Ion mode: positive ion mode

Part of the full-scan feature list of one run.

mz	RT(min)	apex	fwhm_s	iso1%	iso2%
229.139	8.72	7.8e3	8	-	-
236.073	8.75	3.6e3	4	-	-
321.316	8.76	4.2e3	3	24	-
312.326	8.84	1.5e4	4	21	4
217.107	8.84	9.3e3	5	-	-
229.142	8.85	7.2e3	4	-	-
419.316	8.86	4.9e3	8	-	-
441.297	8.87	1.1e4	7	25	-
230.141	8.87	2.6e3	9	-	-
560.501	8.91	9.1e3	6	-	-
520.508	8.91	1.3e4	6	34	-
229.139	8.92	6.7e3	2	-	-
561.504	8.92	2.9e3	7	22	-
245.099	8.95	2.7e3	15	-	-
229.142	8.96	6.9e3	3	-	-
236.073	8.98	2.9e3	3	-	-
209.204	9.00	1.7e4	2	-	-
284.297	9.00	1.4e4	2	-	-
393.212	9.00	9.1e3	2	-	-
280.098	9.00	7.2e3	2	-	-
310.314	9.00	5.8e3	2	-	-
316.933	9.00	5.5e3	2	-	-
167.995	9.00	5.4e3	3	-	-
132.056	9.00	3.8e3	2	-	-
330.080	9.00	2.7e3	1	-	-
236.070	9.01	3.7e3	4	-	-
217.104	9.02	1.1e4	29	-	-
166.106	9.02	8.0e3	105	-	-
425.212	9.02	5.9e3	67	22	-
230.141	9.02	2.7e3	8	-	-
229.139	9.03	7.6e3	9	-	-
270.279	9.03	3.2e3	11	-	-
188.957	9.03	3.0e3	55	-	-
455.309	9.07	4.6e3	6	-	-
190.107	9.08	3.1e3	81	-	-
236.073	9.11	3.1e3	5	-	-
280.095	9.11	3.0e3	5	-	-
338.339	9.13	4.9e3	9	-	-
248.055	9.13	3.5e3	28	-	-
190.958	9.17	3.0e3	54	-	-
217.107	9.18	9.6e3	3	-	-
217.104	9.19	9.8e3	7	-	-
270.282	9.19	3.8e3	3	-	-
783.567	9.19	2.9e3	63	-	-
270.279	9.23	3.4e3	5	-	-
784.578	9.25	3.3e3	25	-	-
338.343	9.26	3.8e3	21	-	-
786.595	9.27	4.4e3	25	-	-
229.142	9.27	7.2e3	10	-	-
236.073	9.30	3.3e3	3	-	-
338.338	9.32	3.2e3	3	-	-
217.104	9.33	9.0e3	3	-	-
270.279	9.33	3.0e3	4	-	-
229.139	9.35	7.1e3	4	-	-
450.286	9.40	2.7e3	3	22	-
229.142	9.44	7.0e3	4	-	-
429.372	9.46	2.7e3	3	38	-
338.338	9.46	2.5e3	2	-	-
209.204	9.50	1.7e4	2	-	-
332.336	9.50	1.4e4	2	-	-
280.099	9.50	6.7e3	2	-	-
141.000	9.50	5.7e3	2	-	-
270.051	9.50	3.5e3	2	-	-
132.055	9.50	3.2e3	2	-	-
382.315	9.50	2.8e3	2	-	-
758.566	9.51	5.5e3	36	41	-
229.142	9.52	7.1e3	7	-	-
780.546	9.52	3.9e3	55	47	-
230.141	9.52	2.8e3	19	-	-
569.365	9.55	2.7e3	3	-	-
413.269	9.57	2.8e3	3	-	-
236.070	9.60	3.7e3	15	14	-
361.231	9.64	3.8e3	5	-	-
229.139	9.65	6.7e3	12	-	-
786.596	9.66	4.2e3	44	-	-
217.104	9.67	1.0e4	19	-	-
247.167	9.69	2.7e3	45	-	-
217.107	9.73	9.8e3	3	-	-
236.073	9.73	3.3e3	4	-	-
217.104	9.77	9.9e3	2	-	-
361.231	9.81	3.9e3	4	-	-
217.104	9.84	1.0e4	6	-	-
416.363	9.89	6.8e3	5	30	-
738.544	9.93	2.6e3	5	41	10
236.073	9.95	3.8e3	3	-	-
109.076	9.96	5.3e3	148	-	-
226.952	9.97	4.9e3	4	-	-
217.104	9.97	1.0e4	4	-	-
312.330	10.00	7.5e3	3	-	-
167.996	10.00	6.5e3	1	-	-
310.313	10.00	6.1e3	1	-	-
141.000	10.00	3.8e3	2	-	-
205.110	10.00	2.6e3	1	-	-
194.154	10.01	8.9e3	53	-	-
230.141	10.01	2.7e3	31	-	-
229.139	10.03	8.5e3	3	-	-
357.137	10.03	3.3e3	18	-	-
226.948	10.04	5.7e3	3	-	-
220.023	10.04	5.5e3	59	-	-
280.098	10.04	2.6e3	11	-	-
236.070	10.04	4.5e3	21	-	-
229.142	10.06	8.2e3	3	-	-
722.552	10.11	7.9e3	5	39	-
248.055	10.11	3.7e3	53	-	-
152.118	10.14	3.0e3	95	-	-
518.490	10.15	6.0e3	5	38	-
558.485	10.16	1.0e4	4	30	-
518.494	10.16	5.7e3	5	41	-
559.484	10.16	3.4e3	4	-	-
361.234	10.17	5.3e3	29	-	-
123.091	10.19	1.2e4	145	-	-
445.364	10.20	3.1e3	4	-	-
245.099	10.21	2.8e3	44	-	-
428.337	10.22	2.6e3	28	-	-
230.138	10.25	2.6e3	3	-	-
226.952	10.26	8.4e3	16	-	-
230.141	10.26	2.5e3	11	-	-
137.107	10.27	3.9e3	142	-	-
226.948	10.29	7.8e3	4	-	-
245.099	10.41	2.8e3	9	-	-
218.151	10.44	2.6e3	5	-	-
362.923	10.45	2.9e3	10	-	-
152.118	10.45	2.8e3	12	-	-
164.118	10.49	3.4e3	141	-	-
280.100	10.50	7.9e3	2	-	-
393.216	10.50	7.3e3	3	-	-
316.934	10.50	6.6e3	1	-	-
141.000	10.50	6.1e3	1	-	-
370.354	10.50	5.3e3	4	-	-
225.199	10.50	2.8e3	3	-	-
111.091	10.51	1.4e4	108	9	-
138.102	10.51	8.0e3	142	-	-
150.102	10.51	7.6e3	15	-	-
274.273	10.51	3.6e3	7	-	-
218.151	10.51	2.9e3	2	-	-
724.572	10.52	2.7e3	3	50	-
97.076	10.53	6.8e3	6	-	-
786.595	10.53	4.0e3	4	46	-
437.193	10.56	7.6e3	6	24	-
588.528	10.56	2.7e3	3	-	-
636.533	10.57	2.5e3	3	49	-
229.142	10.57	9.4e3	3	-	-
185.114	10.57	6.8e3	79	-	-
338.340	10.57	4.0e3	9	-	-
149.931	10.58	1.0e4	2	-	-
254.138	10.58	5.8e3	2	-	-
561.410	10.58	3.0e3	2	-	-
877.723	10.58	2.9e3	5	75	-
359.239	10.58	1.3e4	3	-	-
121.966	10.58	1.2e4	2	-	-
326.875	10.58	7.0e3	3	-	-
713.445	10.58	6.9e3	2	45	-
301.075	10.58	6.8e3	3	18	-
447.902	10.58	5.2e3	2	-	-
191.128	10.58	4.1e3	6	-	-
100.112	10.58	3.9e3	16	-	-
177.112	10.58	3.9e3	9	-	-
879.734	10.58	3.2e3	3	49	-
243.941	10.58	2.8e3	3	-	-
216.125	10.58	2.6e3	2	-	-
217.104	10.59	1.6e4	4	-	-
148.087	10.59	1.1e4	3	-	-
189.113	10.59	7.8e3	3	-	-
204.122	10.59	4.9e3	3	-	-
162.102	10.59	4.8e3	146	-	-
190.107	10.59	4.4e3	20	-	-
175.097	10.59	3.5e3	9	-	-
515.891	10.59	2.8e3	2	-	-
163.097	10.59	1.1e4	8	-	-
620.435	10.59	1.0e4	2	-	-
110.071	10.59	9.0e3	5	-	-
206.139	10.59	8.6e3	1	-	-
818.598	10.59	8.3e3	2	-	-
327.201	10.59	7.0e3	4	-	-
312.191	10.59	6.7e3	2	-	-
213.112	10.59	5.5e3	3	-	-
432.280	10.59	5.1e3	4	-	-
420.883	10.59	3.4e3	3	-	-
432.168	10.60	1.6e4	1	-	-
912.523	10.60	1.5e4	1	-	-
833.593	10.60	1.4e4	2	-	-
309.088	10.60	1.3e4	2	-	-
749.514	10.60	1.3e4	2	-	-
816.582	10.60	1.0e4	1	-	-
764.544	10.60	1.0e4	2	-	-
722.502	10.60	8.0e3	2	-	-
268.060	10.60	7.3e3	1	-	-
747.483	10.60	3.3e3	2	-	-
845.535	10.60	1.4e4	1	-	-
791.558	10.60	1.3e4	2	100	-
425.786	10.60	1.2e4	2	-	-
362.883	10.60	1.1e4	1	-	-
896.547	10.60	1.0e4	3	-	-
818.586	10.60	9.7e3	2	-	-
771.607	10.60	9.0e3	2	-	-
223.987	10.60	8.7e3	7	-	-
721.470	10.60	8.4e3	2	-	-
785.068	10.60	7.0e3	1	-	-
843.534	10.60	6.4e3	2	-	-
856.570	10.60	6.1e3	1	-	-
786.074	10.60	6.0e3	1	-	-
406.296	10.60	5.4e3	2	-	-
529.728	10.60	5.2e3	1	-	-
773.065	10.60	4.4e3	1	-	-
868.528	10.60	4.4e3	2	-	-
463.741	10.61	1.6e4	2	-	-
731.598	10.61	1.5e4	2	-	-
605.551	10.61	1.5e4	2	40	-
405.789	10.61	1.4e4	2	-	-
404.785	10.61	1.4e4	2	56	-
395.757	10.61	1.2e4	2	37	-
490.812	10.61	1.1e4	2	-	-
806.079	10.61	1.1e4	1	-	-
331.843	10.61	9.8e3	9	-	-
461.801	10.61	9.5e3	1	-	-
370.750	10.61	9.3e3	2	-	-
422.761	10.61	9.0e3	2	-	-
216.950	10.61	9.0e3	2	-	-
385.281	10.61	8.6e3	2	-	-
408.773	10.61	8.2e3	2	-	-
777.546	10.61	8.1e3	1	-	-
343.195	10.61	8.1e3	2	-	-
199.951	10.61	8.1e3	1	-	-
730.580	10.61	8.0e3	2	-	-
476.308	10.61	7.5e3	2	-	-
425.312	10.61	7.5e3	2	-	-
424.775	10.61	7.4e3	2	-	-
369.738	10.61	6.9e3	2	-	-
383.757	10.61	6.8e3	2	-	-
464.252	10.61	6.5e3	2	-	-
689.557	10.61	6.4e3	2	-	-
381.742	10.61	6.2e3	2	-	-
456.759	10.61	6.2e3	2	-	-
716.516	10.61	6.1e3	2	-	-
346.258	10.61	6.0e3	2	-	-
719.580	10.61	6.0e3	1	-	-
717.586	10.61	5.8e3	2	-	-
410.759	10.61	5.8e3	2	-	-
394.749	10.61	5.5e3	2	-	-
361.273	10.61	5.0e3	2	-	-
729.578	10.61	4.7e3	2	-	-
379.770	10.61	4.7e3	2	-	-
599.499	10.61	4.3e3	3	-	-
487.743	10.61	4.0e3	1	-	-
295.165	10.61	3.8e3	3	-	-
398.340	10.61	3.7e3	2	-	-
377.737	10.61	3.5e3	2	-	-
312.919	10.61	2.7e3	3	-	-
477.757	10.61	1.6e4	2	41	-
372.270	10.61	1.4e4	3	50	-
242.913	10.61	1.4e4	4	-	-
472.735	10.61	1.3e4	2	50	-
143.981	10.61	1.2e4	2	-	-
601.520	10.61	9.6e3	3	36	-
407.254	10.61	9.0e3	2	-	-
793.558	10.61	8.7e3	2	-	-
335.163	10.61	8.3e3	2	-	-
575.501	10.61	7.8e3	3	51	-
339.289	10.61	7.1e3	3	-	-
532.377	10.61	7.0e3	2	-	-
364.258	10.61	6.5e3	2	-	-
173.929	10.61	6.1e3	10	-	-
385.760	10.61	5.8e3	3	-	-
421.772	10.61	5.8e3	2	-	-
463.258	10.61	5.6e3	2	-	-
434.306	10.61	5.3e3	2	58	-
486.755	10.61	5.2e3	3	-	-
625.518	10.61	5.1e3	3	-	-
925.517	10.61	4.1e3	3	-	-
202.895	10.61	3.4e3	6	-	-
886.524	10.61	3.2e3	2	-	-
523.211	10.61	2.7e3	1	-	-
248.900	10.62	1.6e4	8	-	-
421.780	10.62	6.2e3	3	-	-
360.850	10.62	6.0e3	3	-	-
629.550	10.62	4.8e3	3	-	-
481.239	10.62	4.6e3	2	-	-
860.503	10.62	4.4e3	2	-	-
480.719	10.62	4.2e3	2	-	-
466.712	10.62	2.9e3	2	-	-
347.817	10.62	1.5e4	13	-	-
124.956	10.62	1.5e4	4	-	-
369.350	10.62	1.4e4	4	32	-
420.766	10.62	8.7e3	3	-	-
299.886	10.62	8.1e3	2	-	-
167.985	10.62	7.9e3	3	-	-
303.887	10.62	7.2e3	3	-	-
265.900	10.62	6.1e3	8	-	-
135.992	10.62	4.6e3	4	-	-
284.920	10.62	3.6e3	4	-	-
304.892	10.62	2.7e3	9	-	-
91.505	10.63	9.5e3	5	-	-
953.427	10.63	7.0e3	1	-	-
184.985	10.63	4.7e3	4	-	-
100.510	10.63	3.7e3	5	-	-
248.165	10.63	3.0e3	3	-	-
225.911	10.63	1.5e4	3	-	-
126.970	10.63	1.1e4	3	-	-
261.888	10.63	9.7e3	3	-	-
99.512	10.63	8.5e3	5	-	-
277.856	10.63	6.5e3	3	-	-
238.943	10.63	6.5e3	2	-	-
254.915	10.63	6.0e3	3	-	-
243.922	10.63	5.2e3	10	-	-
943.402	10.63	5.1e3	2	-	-
108.961	10.63	5.1e3	6	-	-
279.859	10.63	4.5e3	3	-	-
945.403	10.63	4.4e3	1	-	-
263.885	10.63	3.8e3	6	-	-
213.888	10.63	3.4e3	3	-	-
266.935	10.63	3.3e3	3	-	-
69.994	10.63	2.8e3	2	-	-
227.942	10.63	2.8e3	4	-	-
176.555	10.63	2.7e3	2	-	-
72.937	10.63	2.6e3	39	-	-
127.457	10.63	2.6e3	6	-	-
112.978	10.64	1.5e4	4	-	-
68.994	10.64	1.2e4	5	-	-
98.512	10.64	1.1e4	8	-	-
125.082	10.64	9.8e3	6	-	-
186.956	10.64	7.1e3	7	-	-
155.974	10.64	5.8e3	5	-	-
256.948	10.64	4.8e3	3	-	-
245.914	10.64	4.7e3	3	-	-
197.914	10.64	4.5e3	4	-	-
136.462	10.64	4.5e3	6	-	-
201.976	10.64	3.9e3	3	-	-
296.860	10.64	3.8e3	3	-	-
195.991	10.64	3.8e3	7	-	-
294.862	10.64	3.7e3	4	-	-
305.903	10.64	2.9e3	8	-	-
276.895	10.64	1.3e4	29	-	-
184.002	10.64	1.2e4	10	-	-
133.927	10.64	9.9e3	3	-	-
272.933	10.64	7.6e3	4	-	-
231.904	10.64	6.1e3	11	-	-
156.984	10.64	5.6e3	5	-	-
149.081	10.64	5.5e3	124	-	-
299.890	10.64	5.3e3	4	-	-
90.008	10.64	5.0e3	5	-	-
237.862	10.64	3.8e3	1	-	-
278.894	10.65	9.7e3	7	-	-
262.915	10.66	3.6e3	3	-	-
149.956	10.66	5.7e3	7	-	-
73.531	10.66	3.7e3	10	-	-
112.956	10.67	1.5e4	12	-	-
82.014	10.67	5.1e3	13	-	-
118.064	10.67	1.0e4	11	-	-
61.008	10.67	7.5e3	9	-	-
154.003	10.67	4.5e3	14	-	-
189.960	10.67	2.9e3	3	-	-
167.549	10.68	3.3e3	14	-	-
241.995	10.68	2.8e3	8	-	-
392.815	10.68	1.2e4	8	13	-
241.999	10.68	2.7e3	6	-	-
123.040	10.69	1.5e4	18	-	-
176.971	10.69	1.4e4	14	-	-
237.907	10.69	5.5e3	3	-	-
56.966	10.70	3.4e3	13	-	-
156.042	10.70	4.5e3	4	20	-
325.870	10.70	3.4e3	12	-	-
349.854	10.70	2.9e3	9	-	-
245.914	10.70	2.7e3	2	-	-
148.976	10.71	6.1e3	15	-	-
372.868	10.71	4.4e3	11	-	-
226.955	10.71	4.2e3	14	-	-
315.876	10.71	3.0e3	10	-	-
211.954	10.71	2.7e3	18	-	-
257.975	10.71	5.8e3	11	-	-
297.875	10.72	6.9e3	13	32	-
236.939	10.72	6.9e3	20	-	-
131.972	10.72	6.4e3	44	-	-
237.907	10.72	5.8e3	5	-	-
244.946	10.72	5.5e3	10	-	-
169.046	10.72	4.5e3	63	-	-
165.046	10.72	2.9e3	13	-	-
240.965	10.72	2.9e3	5	-	-
168.023	10.72	2.8e3	12	-	-
272.933	10.73	7.1e3	7	-	-
191.939	10.73	3.9e3	67	-	-
254.948	10.73	2.8e3	7	-	-
338.901	10.74	3.1e3	16	-	-
273.955	10.74	9.5e3	3	-	-
219.896	10.77	1.6e4	6	-	-
302.925	10.78	5.3e3	21	-	-
218.974	10.79	8.4e3	9	-	-
261.895	10.80	4.4e3	13	-	-
231.901	10.81	3.3e3	2	-	-
202.012	10.82	3.4e3	34	-	-
199.975	10.82	2.9e3	15	-	-
279.910	10.83	2.9e3	5	-	-
307.903	10.84	3.8e3	14	-	-
318.899	10.86	5.9e3	23	-	-
231.901	10.86	2.9e3	6	-	-
275.888	10.88	3.6e3	4	-	-
246.864	10.88	3.4e3	6	-	-
298.040	10.88	2.8e3	16	-	-
259.892	10.88	8.3e3	9	-	-
152.994	10.89	4.6e3	31	-	-
334.869	10.90	4.3e3	22	-	-
